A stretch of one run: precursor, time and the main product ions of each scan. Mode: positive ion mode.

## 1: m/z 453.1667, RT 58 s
mz: [58.0763, 103.0402, 279.1730, 321.8173, 331.1725, 346.7765]
intensity: [311, 999, 507, 119, 688, 54]

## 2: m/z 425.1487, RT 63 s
mz: [90.9744, 163.0814, 294.1052, 324.1157, 387.0185, 425.1483]
intensity: [76, 15, 44, 37, 6, 999]

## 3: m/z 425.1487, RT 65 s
mz: [62.0600, 211.0229, 315.9658, 406.8239, 425.1491]
intensity: [23, 10, 8, 40, 999]

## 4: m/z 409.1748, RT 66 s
mz: [62.9830, 101.0571, 107.0863, 128.0688, 141.0525, 160.1106, 176.9806, 291.1082, 332.0905, 394.0790, 409.1713]
intensity: [463, 330, 244, 257, 20, 376, 141, 177, 98, 138, 999]

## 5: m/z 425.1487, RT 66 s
mz: [96.0172, 97.0528, 267.1185, 309.8228, 325.0859, 394.1471, 407.8483, 409.2742, 425.1481]
intensity: [31, 43, 50, 9, 20, 8, 30, 36, 999]

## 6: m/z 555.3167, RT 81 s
mz: [58.0657, 85.0748, 98.0713, 112.0879, 112.1426, 141.1123, 142.1148, 267.1105, 276.9343, 386.9432, 473.1908]
intensity: [176, 590, 555, 481, 76, 999, 247, 91, 95, 129, 199]

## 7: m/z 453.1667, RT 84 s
mz: [132.0881, 159.0637, 227.1635, 370.8336, 410.8998, 439.1471, 440.0648, 453.1641]
intensity: [203, 76, 243, 155, 154, 141, 170, 999]

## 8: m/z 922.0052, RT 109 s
mz: [615.5571, 828.4868, 922.0011]
intensity: [114, 293, 999]

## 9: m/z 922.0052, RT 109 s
mz: [299.3154, 565.9459, 922.0049]
intensity: [34, 80, 999]

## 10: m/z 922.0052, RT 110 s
mz: [161.0330, 238.9537, 293.9585, 411.9430, 453.9553, 460.0032, 543.9521, 545.9579, 565.9563, 607.9685, 637.9854, 677.9796, 678.2849, 684.5622, 699.3705, 789.9949, 790.9830, 922.0075]
intensity: [556, 219, 37, 132, 193, 167, 180, 67, 421, 86, 50, 125, 39, 195, 26, 465, 92, 999]

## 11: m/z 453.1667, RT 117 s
mz: [140.0643, 158.9623, 396.1019, 436.8096, 453.1647]
intensity: [142, 97, 103, 230, 999]

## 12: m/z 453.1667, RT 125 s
mz: [133.0877, 175.1278, 201.1113, 279.1714, 363.7857, 371.1465, 394.1150, 407.1889, 408.8560, 414.1818, 435.0900, 438.3038, 453.1689]
intensity: [999, 498, 233, 243, 112, 268, 307, 93, 54, 262, 254, 133, 713]

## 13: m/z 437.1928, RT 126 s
mz: [58.0415, 58.0629, 140.0681, 169.0513, 292.1566, 303.1195, 344.2257, 355.1567, 437.1991]
intensity: [999, 20, 129, 85, 352, 638, 486, 389, 564]

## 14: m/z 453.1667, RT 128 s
mz: [133.0848, 141.1149, 183.1381, 241.1008, 319.0392, 435.9452, 436.1263, 453.1667]
intensity: [251, 107, 346, 140, 64, 190, 137, 999]

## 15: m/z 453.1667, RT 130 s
mz: [133.0873, 267.2039, 283.1683, 283.2969, 320.1805, 320.2358, 391.8129, 391.8668, 424.1780, 435.0977, 453.1653]
intensity: [93, 451, 56, 162, 999, 197, 318, 203, 170, 503, 627]

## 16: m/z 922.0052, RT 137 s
mz: [321.9239, 589.2728, 922.0035]
intensity: [74, 59, 999]

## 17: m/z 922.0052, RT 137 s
mz: [232.0789, 385.2908, 565.9640, 789.9854, 917.3425, 922.0106]
intensity: [40, 50, 41, 37, 75, 999]

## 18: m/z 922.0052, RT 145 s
mz: [423.2625, 546.7330, 904.6168, 922.0065]
intensity: [31, 77, 19, 999]

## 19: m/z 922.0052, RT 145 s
mz: [543.6843, 793.7993, 922.0108]
intensity: [56, 15, 999]

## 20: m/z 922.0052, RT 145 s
mz: [133.0851, 133.1321, 259.9447, 288.0031, 288.0369, 342.9308, 359.9453, 431.9427, 455.9371, 471.9589, 523.9505, 555.0071, 657.9601, 677.9728, 678.3284, 789.9885, 790.9722, 922.0070]
intensity: [984, 18, 597, 701, 51, 667, 174, 169, 255, 113, 194, 404, 85, 999, 188, 914, 156, 871]

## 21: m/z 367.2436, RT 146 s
mz: [164.9207, 271.0464, 277.1423, 297.8322, 312.2026, 323.0715, 324.3282, 328.1117, 367.2467]
intensity: [316, 206, 217, 326, 69, 50, 82, 333, 999]

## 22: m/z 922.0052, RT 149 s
mz: [783.9079, 803.8197, 906.8817, 916.9603, 922.0074]
intensity: [53, 162, 31, 39, 999]

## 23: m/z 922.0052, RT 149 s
mz: [85.9975, 433.9396, 677.9727, 789.9886, 794.5826, 922.0091]
intensity: [205, 131, 76, 304, 44, 999]

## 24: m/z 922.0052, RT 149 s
mz: [103.0223, 129.0129, 321.9304, 339.9384, 433.9383, 474.9334, 491.2135, 545.9396, 565.9562, 649.9695, 657.9765, 677.9846, 678.9940, 770.9980, 789.9831, 790.0247, 791.0015, 922.0027]
intensity: [330, 97, 52, 240, 72, 205, 40, 70, 65, 117, 117, 79, 158, 34, 123, 86, 113, 999]

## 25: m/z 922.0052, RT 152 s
mz: [879.9285, 922.0096]
intensity: [43, 999]

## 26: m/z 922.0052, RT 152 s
mz: [133.0850, 332.8318, 565.9561, 565.9907, 583.7360, 672.3436, 825.3389, 922.0063]
intensity: [169, 22, 65, 8, 130, 65, 74, 999]

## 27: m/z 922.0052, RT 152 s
mz: [199.0217, 221.9486, 319.9320, 321.9306, 342.9178, 431.9425, 453.7182, 453.9439, 480.7878, 525.9492, 574.9861, 656.9778, 663.3386, 677.9671, 678.9732, 789.9879, 792.0088, 922.0164]
intensity: [162, 212, 453, 176, 217, 136, 141, 308, 214, 322, 127, 276, 472, 736, 197, 999, 147, 827]

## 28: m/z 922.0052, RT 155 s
mz: [789.9756, 878.2454, 922.0093]
intensity: [14, 149, 999]

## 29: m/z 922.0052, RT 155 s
mz: [129.0538, 228.9080, 229.9240, 342.9238, 411.9359, 541.9406, 565.9645, 611.0767, 637.9590, 658.9715, 712.6667, 789.9846, 790.9894, 922.0088]
intensity: [672, 60, 113, 136, 119, 129, 40, 48, 221, 92, 122, 999, 257, 779]

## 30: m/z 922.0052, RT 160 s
mz: [133.0841, 207.7941, 227.9801, 494.9509, 515.1652, 545.9484, 677.9713, 789.9955, 792.2924, 796.6606, 922.0092]
intensity: [69, 15, 181, 27, 66, 61, 81, 33, 126, 39, 999]

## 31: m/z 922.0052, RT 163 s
mz: [95.0099, 190.9537, 250.9117, 259.9305, 320.9193, 441.9866, 442.9984, 453.9525, 565.9617, 635.9577, 677.9888, 733.3356, 733.4101, 769.9879, 789.9891, 791.9897, 921.9995]
intensity: [176, 264, 328, 320, 149, 76, 125, 130, 230, 143, 298, 260, 15, 69, 136, 43, 999]

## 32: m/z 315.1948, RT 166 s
mz: [89.0589, 92.0766, 161.0952, 171.0791, 173.0934, 176.1172, 187.1107, 188.1151, 216.1470, 225.1590, 227.1772, 259.1296, 261.1463, 269.1880, 271.2072, 272.2071, 299.1850, 315.1921]
intensity: [150, 198, 205, 140, 71, 173, 999, 332, 142, 59, 237, 158, 188, 73, 231, 89, 236, 648]

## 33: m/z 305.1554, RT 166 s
mz: [59.0681, 107.0858, 188.1496, 204.8357, 214.8586]
intensity: [999, 751, 154, 668, 516]

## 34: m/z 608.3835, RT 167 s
mz: [89.0589, 131.0669, 133.0868, 221.1385, 299.8621, 441.2588, 444.5025, 526.2401, 527.2009, 591.3541, 608.3902]
intensity: [855, 486, 711, 999, 462, 195, 61, 450, 84, 605, 755]

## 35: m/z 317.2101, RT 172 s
mz: [95.0834, 149.0933, 150.0970, 187.1093, 189.1236, 190.1283, 192.1459, 197.1277, 205.1203, 215.1412, 243.2146, 255.2063, 271.2069, 271.2474, 272.2065, 291.1888, 317.2077]
intensity: [200, 383, 247, 196, 224, 555, 171, 139, 183, 588, 728, 89, 637, 17, 643, 139, 999]

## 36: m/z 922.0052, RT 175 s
mz: [599.4032, 832.3801, 856.0080, 915.2101, 922.0073]
intensity: [26, 24, 26, 12, 999]

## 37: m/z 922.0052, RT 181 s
mz: [842.3107, 922.0011]
intensity: [68, 999]

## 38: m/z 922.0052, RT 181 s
mz: [91.0006, 175.9836, 229.9238, 247.9902, 250.9112, 349.9821, 433.9383, 467.1333, 525.9420, 543.9551, 552.3080, 565.9557, 583.9702, 621.5819, 640.8412, 677.9700, 789.9837, 922.0084]
intensity: [314, 142, 288, 319, 195, 277, 211, 259, 67, 290, 634, 132, 106, 168, 80, 404, 999, 593]

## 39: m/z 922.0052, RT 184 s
mz: [482.8849, 581.4369, 708.2133, 723.8243, 789.9952, 922.0081]
intensity: [20, 65, 138, 31, 21, 999]

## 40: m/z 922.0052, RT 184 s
mz: [89.0601, 308.9580, 339.9376, 451.9576, 515.9790, 565.2542, 565.9581, 568.2314, 595.0180, 600.2709, 656.9784, 675.9789, 677.9737, 789.9869, 791.2362, 922.0050]
intensity: [250, 235, 178, 205, 48, 173, 137, 111, 59, 382, 21, 48, 120, 445, 105, 999]

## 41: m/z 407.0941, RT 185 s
mz: [123.0777, 239.1246, 282.0939, 291.1665, 295.8134, 329.2469, 348.2097, 369.1713, 389.8165, 407.0948]
intensity: [154, 69, 526, 120, 245, 106, 174, 382, 70, 999]

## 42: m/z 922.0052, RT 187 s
mz: [789.1871, 790.0049, 796.8632, 922.0063]
intensity: [100, 11, 90, 999]

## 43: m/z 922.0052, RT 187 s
mz: [95.0085, 229.9238, 545.9558, 922.0052]
intensity: [105, 19, 60, 999]

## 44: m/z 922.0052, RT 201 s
mz: [249.0002, 645.3736, 922.0101]
intensity: [112, 49, 999]

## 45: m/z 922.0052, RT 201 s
mz: [70.9168, 357.3269, 407.0855, 565.9631, 789.3557, 789.9854, 899.3040, 922.0034]
intensity: [97, 129, 104, 71, 66, 24, 8, 999]

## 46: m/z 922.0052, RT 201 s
mz: [247.0015, 342.9184, 406.0117, 413.9300, 433.9525, 453.9413, 454.9327, 525.8526, 565.9622, 677.9814, 678.9316, 678.9681, 682.1207, 789.9761, 790.9857, 922.0037]
intensity: [233, 164, 16, 174, 24, 156, 142, 290, 210, 179, 83, 182, 146, 479, 87, 999]

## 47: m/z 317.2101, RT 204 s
mz: [109.0985, 123.1149, 139.0719, 163.1128, 195.1002, 197.1350, 199.0941, 215.1446, 227.1771, 244.8611, 255.2061, 256.1789, 259.1579, 261.1248, 271.2067, 272.2097, 273.2172, 317.2146]
intensity: [313, 206, 497, 639, 260, 536, 160, 999, 393, 110, 116, 253, 219, 295, 287, 669, 245, 911]

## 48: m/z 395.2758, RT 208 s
mz: [87.0434, 262.8572, 307.1516, 352.8947, 395.2739]
intensity: [108, 38, 117, 118, 999]

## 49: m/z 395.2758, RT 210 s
mz: [133.0993, 193.0921, 322.1044, 332.1981, 338.8720, 395.2782]
intensity: [84, 131, 44, 44, 99, 999]

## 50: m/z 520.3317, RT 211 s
mz: [83.0852, 89.0587, 103.0401, 133.0876, 133.1217, 177.1138, 222.1396, 279.8972, 309.1864, 421.1613, 441.4264, 457.8841, 476.0519, 483.7025, 502.1486, 504.3062, 520.3284]
intensity: [580, 999, 338, 832, 25, 674, 145, 105, 473, 234, 70, 171, 90, 141, 390, 272, 673]

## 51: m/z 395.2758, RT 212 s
mz: [99.0791, 209.0429, 253.1515, 306.0117, 332.1601, 395.2753]
intensity: [114, 70, 100, 68, 11, 999]

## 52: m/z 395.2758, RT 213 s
mz: [85.0290, 199.0669, 265.1935, 330.8372, 353.1673, 360.1384, 378.8651, 395.2754]
intensity: [74, 54, 102, 51, 49, 41, 19, 999]

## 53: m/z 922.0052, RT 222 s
mz: [774.8806, 789.9902, 858.9638, 905.1708, 922.0062]
intensity: [37, 105, 41, 32, 999]

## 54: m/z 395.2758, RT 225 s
mz: [120.0876, 220.0581, 263.1233, 264.2389, 303.2480, 355.1561, 356.1662, 378.1759, 379.7870, 395.2764]
intensity: [16, 65, 100, 20, 72, 43, 32, 150, 36, 999]

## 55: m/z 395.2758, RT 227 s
mz: [120.0885, 209.0793, 241.0846, 352.8600, 353.1342, 395.2754]
intensity: [147, 47, 29, 29, 24, 999]

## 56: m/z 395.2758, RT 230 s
mz: [61.4486, 119.0844, 395.2749]
intensity: [50, 169, 999]

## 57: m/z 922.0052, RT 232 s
mz: [301.9597, 453.9443, 922.0091]
intensity: [24, 50, 999]

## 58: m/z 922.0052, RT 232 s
mz: [248.9124, 263.0826, 294.8987, 321.9233, 339.9380, 348.9733, 453.9403, 523.9587, 565.9638, 677.8958, 677.9775, 678.9730, 725.8258, 789.9844, 790.9854, 922.0038]
intensity: [504, 168, 240, 126, 202, 124, 196, 137, 143, 169, 202, 104, 102, 427, 179, 999]

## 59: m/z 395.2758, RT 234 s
mz: [89.0585, 90.0640, 124.9885, 151.0981, 240.9124, 317.0253, 335.2965, 369.1743, 379.1840, 395.2743]
intensity: [52, 130, 34, 60, 25, 42, 20, 22, 90, 999]

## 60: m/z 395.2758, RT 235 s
mz: [89.0594, 103.0394, 113.0584, 270.9801, 321.2013, 355.1614, 357.1401, 377.2480, 395.2741]
intensity: [44, 15, 53, 49, 47, 20, 28, 34, 999]

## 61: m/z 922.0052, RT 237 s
mz: [212.9145, 227.9258, 230.1610, 340.9320, 341.0735, 341.9075, 410.9259, 433.9528, 434.2134, 545.9558, 546.1994, 563.9824, 677.9738, 678.9637, 789.9811, 790.9978, 904.0002, 922.0089]
intensity: [117, 42, 31, 126, 124, 244, 191, 25, 60, 73, 9, 52, 193, 25, 219, 41, 83, 999]

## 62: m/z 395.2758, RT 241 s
mz: [119.0860, 353.1472, 354.1668, 356.1522, 395.2767]
intensity: [114, 16, 49, 47, 999]

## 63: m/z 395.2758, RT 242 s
mz: [55.0541, 71.0841, 92.0580, 168.0715, 195.1342, 220.1242, 277.0683, 277.1425, 317.1526, 381.3108]
intensity: [999, 647, 427, 118, 114, 351, 350, 105, 487, 43]

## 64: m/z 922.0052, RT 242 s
mz: [789.9852, 868.3370, 922.0087]
intensity: [28, 160, 999]

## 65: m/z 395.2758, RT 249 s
mz: [124.9889, 210.0444, 313.1769, 317.1736, 355.1344, 377.1696, 380.1846, 395.2743]
intensity: [71, 53, 77, 119, 103, 39, 49, 999]

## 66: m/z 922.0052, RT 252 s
mz: [614.5769, 705.5024, 857.6469, 857.6863, 922.0084]
intensity: [145, 137, 38, 68, 999]

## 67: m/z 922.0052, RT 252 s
mz: [180.1018, 517.7628, 627.9748, 651.6462, 655.9695, 657.9676, 771.1950, 922.0071]
intensity: [67, 44, 70, 30, 42, 59, 43, 999]

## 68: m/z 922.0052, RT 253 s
mz: [177.9814, 257.9496, 299.9272, 413.9455, 453.9467, 475.1659, 543.9689, 565.9641, 566.9368, 657.9765, 677.9761, 789.9948, 794.0832, 922.0023]
intensity: [96, 155, 93, 33, 42, 33, 106, 64, 136, 90, 142, 152, 31, 999]

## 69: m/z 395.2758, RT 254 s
mz: [136.1198, 265.1928, 335.2520, 356.1509, 379.1900, 395.2756]
intensity: [56, 14, 75, 108, 88, 999]

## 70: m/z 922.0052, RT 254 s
mz: [914.8996, 922.0075]
intensity: [42, 999]

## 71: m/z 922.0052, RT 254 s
mz: [72.0797, 124.0779, 219.0838, 232.9183, 300.0433, 324.1158, 329.9914, 339.9381, 373.9236, 462.9811, 565.9561, 675.9851, 677.9775, 693.3418, 789.9865, 790.0331, 807.2851, 922.0062]
intensity: [329, 223, 48, 249, 66, 382, 46, 73, 59, 180, 239, 130, 250, 95, 999, 218, 66, 875]

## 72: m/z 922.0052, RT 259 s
mz: [89.0585, 227.9238, 456.8846, 483.2983, 677.9681, 922.0046]
intensity: [155, 47, 97, 50, 35, 999]

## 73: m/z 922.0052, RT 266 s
mz: [177.1093, 399.1397, 545.9639, 738.3124, 881.5853, 922.0123]
intensity: [141, 75, 50, 54, 9, 999]

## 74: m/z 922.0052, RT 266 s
mz: [57.0707, 151.9432, 270.2730, 453.9481, 599.9835, 657.9752, 677.9772, 716.3709, 738.6331, 741.6299, 752.5529, 753.6305, 889.0510, 922.0068]
intensity: [57, 82, 51, 103, 37, 36, 39, 6, 19, 29, 14, 46, 24, 999]

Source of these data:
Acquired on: 6545 Q-TOF LC/MS
Run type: blank
Method: Agilent 6545 Q-TOF LC/MS
Title: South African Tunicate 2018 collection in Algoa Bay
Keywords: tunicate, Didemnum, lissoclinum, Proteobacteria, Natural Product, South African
